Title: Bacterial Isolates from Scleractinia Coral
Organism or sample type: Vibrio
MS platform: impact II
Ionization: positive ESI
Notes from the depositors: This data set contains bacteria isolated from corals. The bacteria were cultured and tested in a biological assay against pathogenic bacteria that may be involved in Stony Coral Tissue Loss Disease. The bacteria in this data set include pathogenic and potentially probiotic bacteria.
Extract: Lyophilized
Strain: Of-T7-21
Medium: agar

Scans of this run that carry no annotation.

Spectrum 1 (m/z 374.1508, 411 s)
strong (>30%): 374.150 284.119
medium (5-30%): 328.145 86.096
weak (<5%): 70.065

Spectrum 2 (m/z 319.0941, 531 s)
strong (>30%): 319.093 201.066 159.055
medium (5-30%): 259.072
weak (<5%): 71.013

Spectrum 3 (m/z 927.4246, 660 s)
strong (>30%): 927.423
medium (5-30%): 925.423 650.297 503.131 412.104

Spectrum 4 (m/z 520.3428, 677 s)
strong (>30%): 520.340 115.086
medium (5-30%): 223.074 70.065
weak (<5%): 141.066

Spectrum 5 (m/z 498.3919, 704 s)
strong (>30%): 498.389 115.087
medium (5-30%): 395.328 70.065
weak (<5%): 87.044

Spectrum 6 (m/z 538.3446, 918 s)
strong (>30%): 272.165 186.128 130.065
medium (5-30%): 102.092

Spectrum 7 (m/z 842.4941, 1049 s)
strong (>30%): 842.493 311.258
medium (5-30%): 155.011
weak (<5%): 86.096

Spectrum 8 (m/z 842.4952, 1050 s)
strong (>30%): 842.492 311.259
medium (5-30%): 155.011
weak (<5%): 83.085

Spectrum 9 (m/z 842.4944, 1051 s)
strong (>30%): 842.492 311.258
medium (5-30%): 155.010
weak (<5%): 86.097

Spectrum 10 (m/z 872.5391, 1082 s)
strong (>30%): 872.539 311.259
medium (5-30%): 313.275
weak (<5%): 83.085

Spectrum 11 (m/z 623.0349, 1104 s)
strong (>30%): 540.006 393.971 331.954 115.087

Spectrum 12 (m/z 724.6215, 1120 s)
strong (>30%): 724.617 115.087
medium (5-30%): 351.302 141.066 70.065

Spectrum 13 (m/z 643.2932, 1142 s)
strong (>30%): 643.291
medium (5-30%): 115.087 70.065

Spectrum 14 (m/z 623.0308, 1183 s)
strong (>30%): 623.031 540.007 115.087
medium (5-30%): 393.971 331.955

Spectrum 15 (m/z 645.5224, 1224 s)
strong (>30%): 645.517 115.086
medium (5-30%): 70.065
weak (<5%): 159.076

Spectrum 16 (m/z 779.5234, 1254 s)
strong (>30%): 779.519
medium (5-30%): 197.081 115.086
weak (<5%): 70.065

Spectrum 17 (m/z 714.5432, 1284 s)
strong (>30%): 714.544 115.087
medium (5-30%): 338.272 116.089 70.065

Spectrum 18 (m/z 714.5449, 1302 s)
strong (>30%): 714.543 115.086
medium (5-30%): 141.066 70.064

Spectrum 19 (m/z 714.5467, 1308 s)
strong (>30%): 714.543 115.086
medium (5-30%): 351.302 70.065
weak (<5%): 97.101

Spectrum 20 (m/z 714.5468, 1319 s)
strong (>30%): 714.544 115.086
medium (5-30%): 124.099

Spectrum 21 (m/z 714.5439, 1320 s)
strong (>30%): 714.543 115.086
medium (5-30%): 189.070 70.065

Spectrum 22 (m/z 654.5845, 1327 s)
strong (>30%): 115.087
medium (5-30%): 654.584 652.569 366.301 70.065

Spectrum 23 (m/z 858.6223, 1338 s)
strong (>30%): 858.622 351.301 115.086
medium (5-30%): 377.315 263.237

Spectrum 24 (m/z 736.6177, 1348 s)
strong (>30%): 736.619 115.087
medium (5-30%): 351.300 95.086 70.065

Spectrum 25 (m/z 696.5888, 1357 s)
strong (>30%): 696.585 115.086
medium (5-30%): 223.206 70.065

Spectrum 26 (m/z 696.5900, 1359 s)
strong (>30%): 696.586 115.086
medium (5-30%): 223.205 70.065

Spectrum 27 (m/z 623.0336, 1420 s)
strong (>30%): 115.086
medium (5-30%): 540.007 393.969

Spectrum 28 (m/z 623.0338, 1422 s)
strong (>30%): 115.086
medium (5-30%): 540.006 475.994 393.971

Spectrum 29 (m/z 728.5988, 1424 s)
strong (>30%): 196.097
medium (5-30%): 728.595 115.086

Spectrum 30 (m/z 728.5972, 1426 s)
strong (>30%): 196.097
medium (5-30%): 728.594 197.101 115.086

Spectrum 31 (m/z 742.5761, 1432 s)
strong (>30%): 115.086
medium (5-30%): 742.572 740.559 95.085 70.065

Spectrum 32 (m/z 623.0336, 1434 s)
strong (>30%): 540.006 393.972 115.087
medium (5-30%): 331.954

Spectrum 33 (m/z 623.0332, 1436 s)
strong (>30%): 540.006 393.971 115.087
medium (5-30%): 455.987

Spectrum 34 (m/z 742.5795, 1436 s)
strong (>30%): 740.558 115.086
medium (5-30%): 742.570 189.069 70.065

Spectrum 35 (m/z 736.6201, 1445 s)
strong (>30%): 736.619 115.086
medium (5-30%): 141.066 70.065
weak (<5%): 201.123

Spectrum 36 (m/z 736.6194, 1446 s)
strong (>30%): 736.616 115.086
medium (5-30%): 70.065
weak (<5%): 201.123
